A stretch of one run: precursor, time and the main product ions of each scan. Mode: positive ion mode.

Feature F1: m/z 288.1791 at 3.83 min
strong (>30%): 288.1755
medium (5-30%): 81.0675 99.0857 109.0253 109.1007 128.1284 149.0623 159.1131 203.1415 209.1553 240.0565 269.1810 270.2352 286.2320

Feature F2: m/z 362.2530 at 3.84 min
strong (>30%): 163.0764 167.0770 172.1197 173.1187 196.1348 246.1712 360.2742
medium (5-30%): 106.0359 155.0948 174.1280 184.1087 214.1422 228.1540 244.1568

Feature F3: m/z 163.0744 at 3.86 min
strong (>30%): 105.0342 163.0761

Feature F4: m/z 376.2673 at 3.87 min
strong (>30%): 376.2658
medium (5-30%): 125.0972 132.0642 186.1522 228.1556 374.2534
weak (<5%): 99.0786 155.0970 156.1373 173.1252 188.0963 210.1475 216.1613 258.1616

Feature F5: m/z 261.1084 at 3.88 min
strong (>30%): 261.1100
medium (5-30%): 97.0634 141.0915 147.0488 243.1394 243.1588
weak (<5%): 86.0954 101.0658 105.0409 133.0789 149.0881 161.9921 200.9607 242.1133

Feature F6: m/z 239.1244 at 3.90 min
strong (>30%): 239.1213
medium (5-30%): 91.0573 135.1071 163.0740 164.0834 165.1318 221.1554 234.1995
weak (<5%): 95.0877 119.0859 125.0913 166.1349 212.1213 237.1878

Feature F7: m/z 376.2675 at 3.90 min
strong (>30%): 110.0928 149.0646 156.1388 173.1109 185.1027 186.1477 193.1217 195.1399 228.1527 229.0904 241.1174 348.1741 374.2112 374.2823

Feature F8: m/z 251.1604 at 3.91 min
strong (>30%): 251.1599
medium (5-30%): 86.0851 95.0778 130.1501 162.1105 179.1182 182.0907 187.1108 208.1775 209.1013 223.1593 239.1717 240.1960 249.1436

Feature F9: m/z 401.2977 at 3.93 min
strong (>30%): 228.1914 242.2094
medium (5-30%): 186.1546 229.2003 243.1205 243.2103 270.1723 363.3440 381.3459 384.2666 399.2552 399.3016 399.3604 401.2932

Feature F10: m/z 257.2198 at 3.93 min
strong (>30%): 163.0707 257.2234
medium (5-30%): 89.0552 105.0376 142.1501 169.0797 184.1348 213.2357 221.1508 229.0773 229.1782 239.1289 240.1885 243.1348

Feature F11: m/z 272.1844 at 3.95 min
strong (>30%): 272.1823
medium (5-30%): 95.0838 102.0368 111.0440 121.1024 130.0882 137.0495 158.0903 161.1360 178.1252 181.1255 213.1539 254.1693 255.1003

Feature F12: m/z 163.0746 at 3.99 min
strong (>30%): 105.0312 163.0710
medium (5-30%): 106.0353 137.1063
weak (<5%): 105.9473

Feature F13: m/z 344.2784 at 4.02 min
strong (>30%): 163.0760 172.1648 216.1565 344.2737
medium (5-30%): 105.0350 164.0774 172.1366 186.1509 198.1436 210.1491 212.1631 230.1727 295.2236 342.2621

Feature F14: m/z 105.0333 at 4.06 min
strong (>30%): 105.0338
weak (<5%): 79.9148

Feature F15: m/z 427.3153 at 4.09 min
strong (>30%): 242.1731 285.2526 311.2294 383.3242 384.3216 427.3134
medium (5-30%): 200.1609 211.1350 254.2054 267.2456 268.2305 297.2177 314.1941 425.2887

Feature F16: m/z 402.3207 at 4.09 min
strong (>30%): 402.3190
medium (5-30%): 116.1068 163.0649 189.1109 216.1595 216.1907 258.2115 288.2143 289.2182 293.2136 384.3176 400.2816 400.3092
weak (<5%): 239.1347

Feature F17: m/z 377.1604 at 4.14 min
strong (>30%): 99.0470 155.1118 179.1418 191.0646 209.0749 225.0752 275.2040 296.1060 357.2029 360.2570 362.2585 375.1756 375.2234 375.2867

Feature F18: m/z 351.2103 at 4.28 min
strong (>30%): 351.2140
medium (5-30%): 349.1930 349.2715
weak (<5%): 147.0975 207.1043 210.1821 211.1279 247.1777 254.1755 265.2076 285.2010 315.1717 332.2573 349.1077

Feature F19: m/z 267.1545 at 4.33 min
strong (>30%): 267.1583
medium (5-30%): 110.1085 123.1152 149.0914 167.1012 180.0971 181.0556 189.0919 196.9217 202.1300 207.0621 249.1604 256.0206 263.0419

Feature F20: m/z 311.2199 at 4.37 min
strong (>30%): 293.2079 311.2155
medium (5-30%): 167.1100 189.1111 211.1326 273.1953 275.2020 276.1959 277.2107 291.1746 292.2038 294.1784 294.2191 309.1747

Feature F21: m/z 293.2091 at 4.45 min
strong (>30%): 105.0716 107.0920 135.0878 151.1027 163.1172 175.1455 190.1225 193.1189 195.1340 223.1278 275.1645 275.2063 276.2049 277.2142

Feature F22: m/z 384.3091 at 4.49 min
strong (>30%): 198.1815 384.3061
medium (5-30%): 171.0999 200.1954 211.1284 228.1972 230.1383 252.1980 254.2059 270.1934 272.2189 293.2105 295.2268 382.3026

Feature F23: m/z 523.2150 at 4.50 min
strong (>30%): 523.2158
medium (5-30%): 149.0593 165.0881 201.1306 202.1337 337.0997 344.1506 403.1623 463.1860 464.1897 503.2516 503.3363 521.2344 521.3298

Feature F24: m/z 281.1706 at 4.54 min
strong (>30%): 263.1616 281.1718
medium (5-30%): 127.1113 141.1241 165.1236 186.0952 195.1025 195.1737 217.1191 234.1945 247.2292 264.1799 268.1435 279.2017

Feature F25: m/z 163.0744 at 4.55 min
strong (>30%): 105.0330 163.0722
medium (5-30%): 121.0828
weak (<5%): 160.8578

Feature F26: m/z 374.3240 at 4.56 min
strong (>30%): 374.3215
medium (5-30%): 91.0595 133.1025 148.0673 149.0578 189.1045 247.2420 265.2478 277.2053 293.2005 339.1690 372.2341 372.2765 372.3084

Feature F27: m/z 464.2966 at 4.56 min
strong (>30%): 170.0819
medium (5-30%): 139.1112 151.1078 168.0644 169.0651 193.0839 225.1163 233.0841 245.1350 277.2182 364.2104 446.2976 462.2400 462.3285

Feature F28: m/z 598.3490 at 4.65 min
strong (>30%): 598.3471
medium (5-30%): 420.2830 421.2895 466.2845 478.2899 595.3445
weak (<5%): 405.2715 406.2940 466.2287 467.2954 552.3304 580.3325 582.3426 596.3449

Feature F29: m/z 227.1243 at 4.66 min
strong (>30%): 149.0601 159.1040 163.1055 191.1058 209.1176 209.1361 209.1561 210.1828 211.0924 211.1811 227.1273
medium (5-30%): 81.0720 95.0853 173.0967

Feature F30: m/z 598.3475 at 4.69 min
strong (>30%): 598.3481
medium (5-30%): 183.1181 285.2933 286.2882 295.2227 420.2775 421.2934 452.3179 466.2999 467.2882 595.3408 596.3002 596.3595 596.4537

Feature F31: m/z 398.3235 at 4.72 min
strong (>30%): 242.2099 272.2184 398.3239
medium (5-30%): 186.1846 211.1311 212.1983 228.2336 243.2102 254.2061 284.2206 286.2371 293.2134 295.2300 382.3238

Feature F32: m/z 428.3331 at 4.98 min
strong (>30%): 272.1827 426.2838
medium (5-30%): 91.0535 96.0587 132.1069 226.1834 273.1938 293.2119 295.2382 312.2475 364.3093 410.3174 411.2821 426.3335

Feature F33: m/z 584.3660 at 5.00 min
strong (>30%): 337.1031 406.3000 584.3678
medium (5-30%): 163.0717 261.1121 267.1537 295.2256 407.3184 452.3094 581.3131 581.3765 581.4307 582.3191 582.3782

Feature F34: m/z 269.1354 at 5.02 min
strong (>30%): 269.1326
medium (5-30%): 92.0515 95.0937 102.0247 107.0861 127.1121 155.1417 161.1261 223.1710 250.2099 251.1496 251.1983 267.1481 267.1881

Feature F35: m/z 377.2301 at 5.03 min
strong (>30%): 377.2304
medium (5-30%): 95.0828 105.0310 129.0806 133.0757 148.0455 150.0687 193.1276 212.0963 233.0794 279.1609 361.2099 375.2118 375.3079

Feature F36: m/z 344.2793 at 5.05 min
strong (>30%): 163.0713
medium (5-30%): 105.0304 164.0806 165.1411 221.2040 222.2105 324.2156 344.2779
weak (<5%): 131.0905 137.0780 164.0516 165.0827 309.1898 325.2036

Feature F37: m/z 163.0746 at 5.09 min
strong (>30%): 163.0755
medium (5-30%): 105.0343

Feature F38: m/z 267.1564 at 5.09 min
strong (>30%): 267.1542
weak (<5%): 98.1055 105.0652 108.0577 129.9764 171.0822 203.1829 223.1775 240.1950 249.1863 250.1498 251.1912 256.1866 265.2529

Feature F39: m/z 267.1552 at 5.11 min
strong (>30%): 267.1556
weak (<5%): 94.0344 105.0675 131.1251 133.0876 154.0886 191.1142 193.1165 206.1683 207.2057 209.1535 215.0349 234.1679 265.2573

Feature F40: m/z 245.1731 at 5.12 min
strong (>30%): 189.1091 245.1718
medium (5-30%): 97.1004 103.0657 107.0838 124.0906 125.0882 135.0857 153.0909 171.0864 190.1181 226.2078 227.1368 227.1583

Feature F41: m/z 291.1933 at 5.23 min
strong (>30%): 291.1907
medium (5-30%): 95.0523 107.0448 179.1021 191.0765 207.1364 245.1841 273.1625 273.1880 274.1804
weak (<5%): 85.0743 171.1103 205.1336 275.1990

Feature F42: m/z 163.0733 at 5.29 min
strong (>30%): 105.0324 163.0731
medium (5-30%): 107.0344

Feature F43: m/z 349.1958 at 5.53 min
strong (>30%): 349.1944
medium (5-30%): 180.1219 183.0849 183.0971 191.1018 193.1278 221.1089 223.0866 251.1311 263.1160 333.2096 334.2133 347.1133
weak (<5%): 139.0748

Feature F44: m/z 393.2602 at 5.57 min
strong (>30%): 393.2598
weak (<5%): 93.0667 123.0375 124.1024 157.0892 163.1173 167.0782 179.1403 209.0484 277.2145 313.1819 337.1006 391.2407 391.2917

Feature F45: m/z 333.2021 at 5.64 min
strong (>30%): 149.0597 333.2019
medium (5-30%): 150.0634
weak (<5%): 105.0291 109.1014 131.0914 151.0632 151.0974 195.0664 279.2202 287.1151 315.1173 315.1869 331.1658

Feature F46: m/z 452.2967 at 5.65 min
strong (>30%): 452.2910
medium (5-30%): 121.0399 170.0392 177.1192 209.1474 215.0241 261.2027 262.2191 313.2463 432.2915 450.2263 450.2834 450.3257 450.3581

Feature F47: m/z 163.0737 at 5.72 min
strong (>30%): 163.0728
medium (5-30%): 105.0320 119.0542
weak (<5%): 136.0110

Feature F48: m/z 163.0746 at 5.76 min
strong (>30%): 163.0731
medium (5-30%): 105.0342 107.0687 119.0524
weak (<5%): 101.0933 107.0412

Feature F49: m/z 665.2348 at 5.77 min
strong (>30%): 337.1016 351.1181
medium (5-30%): 333.1932 338.1064 351.2163 352.1208 663.4323
weak (<5%): 334.2073 335.2165 339.1142 351.1710 353.2337 385.1703 662.4434

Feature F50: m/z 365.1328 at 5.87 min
strong (>30%): 365.1311
medium (5-30%): 126.0231 317.1881 363.2422
weak (<5%): 95.0859 97.0993 111.1149 128.0137 145.0868 225.1102 228.2021 276.2318 317.2184 363.1185

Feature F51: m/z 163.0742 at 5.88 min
strong (>30%): 163.0778
medium (5-30%): 105.0299 119.0382 121.1057 135.0444

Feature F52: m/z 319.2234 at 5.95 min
strong (>30%): 319.2196
medium (5-30%): 93.0746 106.0288 119.0911 129.0725 155.0813 235.1023 245.1442 301.1503 301.2137 317.2141
weak (<5%): 143.0098 273.1724 303.2225

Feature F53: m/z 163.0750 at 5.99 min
strong (>30%): 105.0335 163.0729
medium (5-30%): 106.0349
weak (<5%): 107.0514 137.0885

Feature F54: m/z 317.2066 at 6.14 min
strong (>30%): 149.0569 317.2031
medium (5-30%): 105.0293 150.0626
weak (<5%): 116.0647 125.0875 129.0938 151.0650 160.0731 236.0653 263.1320 263.2398 281.1515 315.1944

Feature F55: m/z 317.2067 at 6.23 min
strong (>30%): 149.0577 317.2064
medium (5-30%): 105.0323 150.0619 263.2388
weak (<5%): 95.0849 106.0386 107.0858 149.0243 169.1157 203.1736 223.1758 279.2373 315.2266

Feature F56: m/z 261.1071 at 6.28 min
strong (>30%): 261.1101
medium (5-30%): 245.2318
weak (<5%): 81.0644 113.0278 174.2232 179.1679 184.0921 201.1889 205.1924 217.1886 224.1946 241.1906 245.1716 259.0929

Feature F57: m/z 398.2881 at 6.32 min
strong (>30%): 130.0506 148.0586 398.2851
medium (5-30%): 102.0580 103.0581 131.0530 149.0635 169.0190 187.0233 215.0128 251.2334 380.2865 396.2876 396.3366

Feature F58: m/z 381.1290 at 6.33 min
strong (>30%): 261.1083 381.1256
medium (5-30%): 97.0585 148.0625 169.1467 177.0877 210.2027 223.0493 291.2598 362.3045 363.2695 363.3027 364.3039 379.2814

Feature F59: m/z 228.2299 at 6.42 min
strong (>30%): 228.2294
medium (5-30%): 88.0640 89.0797 97.0992 105.0343 113.1000 113.1125 129.0826 131.0874 165.0883 209.1552 212.1363
weak (<5%): 111.1092 209.1839

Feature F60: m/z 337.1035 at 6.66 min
strong (>30%): 337.1024
medium (5-30%): 319.2796
weak (<5%): 109.0997 151.0953 159.0781 170.1445 255.2086 277.2056 293.1971 299.2673 319.2465 320.2716 335.2297 335.3025

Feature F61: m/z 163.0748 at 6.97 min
strong (>30%): 105.0336 163.0729
medium (5-30%): 105.0187

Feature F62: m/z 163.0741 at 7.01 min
strong (>30%): 105.0342 163.0733
medium (5-30%): 123.0759 145.0798

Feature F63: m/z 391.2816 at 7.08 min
strong (>30%): 391.2809
medium (5-30%): 100.1084 125.0998 149.0381 187.1545 195.1199 205.1193 209.1188 220.1618 221.1854 279.1042 373.2351 389.2286 389.2586

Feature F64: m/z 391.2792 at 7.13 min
strong (>30%): 391.2779
weak (<5%): 85.1048 107.0881 115.0695 173.0274 195.1235 251.1609 257.1830 291.2003 292.2280 320.2491 351.1809 375.2262 389.2463

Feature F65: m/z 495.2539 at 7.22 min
strong (>30%): 493.3263 495.2578
medium (5-30%): 109.1004 149.1325 189.1094 211.0973 277.2120 282.2820 383.1300 439.1948 441.2168 492.3320 492.4000 493.2755

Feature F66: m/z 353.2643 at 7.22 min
strong (>30%): 90.0596 139.1101 222.0481 261.2235 332.1963 336.3162 351.2049 353.2600
medium (5-30%): 97.0373 111.0813 113.0796 239.0372 277.1994 351.1160

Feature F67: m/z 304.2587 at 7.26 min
strong (>30%): 304.2574
medium (5-30%): 89.0116 145.0859 191.0925 201.1484 207.0117 211.1648 243.0018 302.1921
weak (<5%): 188.0921 285.2493

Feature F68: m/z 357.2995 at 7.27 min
strong (>30%): 86.0974 125.1363 132.1022 247.2419 265.2513 339.2822 340.2962 355.2706 355.3187
medium (5-30%): 211.1919 213.1834 266.2563 338.3052 355.1988

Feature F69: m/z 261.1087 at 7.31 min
strong (>30%): 261.1059
medium (5-30%): 245.2270
weak (<5%): 109.0970 121.0939 123.1153 163.1451 175.1452 186.0560 243.1170 245.7533 247.8341 248.3141

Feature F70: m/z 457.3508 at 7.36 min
strong (>30%): 457.3478
medium (5-30%): 421.3454
weak (<5%): 95.0458 113.0622 202.1099 263.1226 269.0508 287.2072 295.2335 314.2601 335.2819 441.3443 455.2910 455.3442

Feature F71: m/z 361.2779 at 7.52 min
strong (>30%): 105.0374 123.0459 359.2557
medium (5-30%): 124.0507 163.0745
weak (<5%): 85.0644 105.0172 106.0397 107.0329 164.0784 289.2202 297.2871 298.2637 359.1700

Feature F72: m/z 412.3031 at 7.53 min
strong (>30%): 95.0786 130.0333 148.0639 412.3034
medium (5-30%): 168.1158 177.1639 187.1306 253.1913 265.2595 301.1363 335.2218 364.3304 396.3279 410.3485

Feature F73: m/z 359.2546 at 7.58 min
strong (>30%): 359.2520
medium (5-30%): 85.1032 105.0385 123.0574 148.0396 148.0686 151.1498 163.0698 164.0862 357.3227
weak (<5%): 234.9833 245.0972 279.2243 311.2863

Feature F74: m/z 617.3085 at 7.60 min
strong (>30%): 617.3046
medium (5-30%): 179.0671 259.0369 269.1370 275.0316 277.2126 315.0943 358.2803 389.1664 615.4338 615.5173
weak (<5%): 305.2577 561.2423 614.4222

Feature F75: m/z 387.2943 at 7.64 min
strong (>30%): 105.0372 123.0476
medium (5-30%): 106.0431 124.0559
weak (<5%): 102.0547 104.9962 106.0243 107.0328 111.0803 125.0527 130.0533 148.0586 234.1478 335.6738

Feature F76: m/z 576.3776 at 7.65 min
strong (>30%): 411.3005 412.3061 576.3799
medium (5-30%): 179.1094 261.1045 262.9873 283.2187 337.0981 365.1349 449.1813 454.3026 455.3133 573.4354 574.4437

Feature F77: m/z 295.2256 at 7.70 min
strong (>30%): 109.1007 179.1382 277.2134 279.2286 293.1957 295.2221
medium (5-30%): 135.1119 151.1152 189.0998 195.1383 249.0783 275.1935 277.1771 278.2093

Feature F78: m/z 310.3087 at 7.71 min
strong (>30%): 97.0624 107.0440 107.0826 123.0631 142.1190 163.1158 179.0939 184.0877 189.1116 197.1184 211.1727 212.1930 275.1984 293.2010

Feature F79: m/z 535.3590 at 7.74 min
strong (>30%): 535.3572
medium (5-30%): 165.0672 166.0740 170.0990 189.0332 237.2011 258.1985 259.1925 279.2353 303.2242 395.3550 423.3043 533.3328 533.3777

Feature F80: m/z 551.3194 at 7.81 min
strong (>30%): 549.3671 551.3221
medium (5-30%): 109.1022 211.0963 265.2486 283.2618 339.2807 449.2537 477.2271 548.3954
weak (<5%): 265.1448 284.2693 495.2448 549.2197

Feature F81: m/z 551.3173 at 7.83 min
strong (>30%): 549.3737 551.3173
weak (<5%): 211.0892 265.2524 271.2567 279.2353 449.2607 451.2480 477.2197 477.2550 486.3559 495.2547 531.4005 549.4760

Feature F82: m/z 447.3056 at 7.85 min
strong (>30%): 303.2318
medium (5-30%): 167.0681 184.0981 208.1501 304.2307 371.1431 429.3326 444.3348 445.2304 447.3070
weak (<5%): 294.0865 303.1604 310.3060 445.3033

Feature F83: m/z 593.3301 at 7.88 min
strong (>30%): 593.3271
medium (5-30%): 181.1265 275.1970 279.1985 279.2281 291.1949 293.2079 295.2174 537.2637 591.3049 591.3986 591.4656
weak (<5%): 277.2119 278.2200

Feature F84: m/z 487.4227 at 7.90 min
strong (>30%): 487.4219
medium (5-30%): 149.1292 173.1306 183.1351 239.1752 285.1821 407.3098 467.3610 468.3411 484.3040 484.4435 485.2321 485.2723 485.3844

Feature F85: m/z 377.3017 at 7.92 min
strong (>30%): 377.2994
medium (5-30%): 149.0560 186.0121 278.1986 334.3017 353.1278 355.1924 375.2361 375.2768
weak (<5%): 209.1177 229.8410 319.3005 360.2895 375.3155

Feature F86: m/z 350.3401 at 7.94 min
strong (>30%): 350.3402
medium (5-30%): 224.2094 277.2174 280.2585
weak (<5%): 109.1020 114.1300 167.1868 176.1400 184.0769 198.1841 226.2009 241.1689 257.7337 305.2511

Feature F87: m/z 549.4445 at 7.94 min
strong (>30%): 277.2123 295.2288 547.3669
medium (5-30%): 95.0853 173.1142 177.1254 189.1053 237.1707 237.2191 249.1430 278.2175 337.1033 531.4128 547.4013

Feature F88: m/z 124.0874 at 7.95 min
strong (>30%): 124.0876
medium (5-30%): 123.0737
weak (<5%): 124.2747

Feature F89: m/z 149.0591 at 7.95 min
strong (>30%): 149.0608
medium (5-30%): 105.0394

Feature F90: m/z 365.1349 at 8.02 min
strong (>30%): 365.1336
medium (5-30%): 277.2105 363.2762
weak (<5%): 112.1204 151.1099 159.1149 181.1166 219.2148 227.1412 249.2177 258.1729 278.2203 281.8813 341.1762

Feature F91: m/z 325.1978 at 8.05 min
strong (>30%): 325.1972
weak (<5%): 114.0908 121.0997 126.0834 153.1200 171.1374 195.1764 212.9901 222.2107 283.2324 283.2939 284.2648 305.2611 323.1704

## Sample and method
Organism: Homo sapiens
MS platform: maXis
Treatment: decomposition of donor body outdoors
Method: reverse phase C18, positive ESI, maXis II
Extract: 80% methanol
Clinical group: deceased
Material: skin swab
Data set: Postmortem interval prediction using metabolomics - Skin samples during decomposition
